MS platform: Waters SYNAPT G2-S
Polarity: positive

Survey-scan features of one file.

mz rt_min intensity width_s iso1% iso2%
702.386 10.07 1.1e3 4 - -
436.344 10.07 1.1e3 11 - -
531.256 10.07 1.0e3 23 - -
415.080 10.07 1.0e3 5 - -
473.112 10.07 1.0e3 5 - -
490.595 10.07 1.0e3 4 95 -
379.119 10.07 9.8e2 5 - -
289.213 10.07 9.5e2 13 - -
812.450 10.07 8.8e2 4 - -
160.991 10.07 7.5e2 9 - -
391.104 10.07 7.1e2 7 - -
248.949 10.07 6.8e2 9 - -
514.608 10.07 6.7e2 8 - -
707.360 10.07 6.5e2 12 - -
475.919 10.07 5.9e2 4 - -
411.093 10.09 2.8e3 4 - -
299.161 10.09 2.5e3 5 - -
395.239 10.09 2.4e3 7 - -
377.265 10.09 2.2e3 7 - -
394.256 10.09 1.7e3 8 - -
253.177 10.09 1.4e3 9 - -
353.229 10.09 1.3e3 4 - -
320.255 10.09 1.2e3 18 - -
389.193 10.09 1.2e3 7 - -
663.334 10.09 9.4e2 15 - -
523.996 10.09 7.0e2 14 - -
450.744 10.09 5.9e2 9 - -
305.208 10.11 3.1e3 13 - -
235.166 10.11 2.2e3 7 - -
345.240 10.11 1.5e3 8 - -
405.296 10.11 1.4e3 7 - -
325.234 10.11 1.2e3 21 - -
445.255 10.11 1.1e3 7 - -
414.268 10.11 7.7e2 22 - -
186.922 10.11 5.7e2 12 - -
219.174 10.12 3.0e3 8 - -
259.166 10.12 2.5e3 5 - -
291.192 10.12 1.8e3 20 - -
411.271 10.12 1.5e3 7 - -
373.198 10.12 1.2e3 14 - -
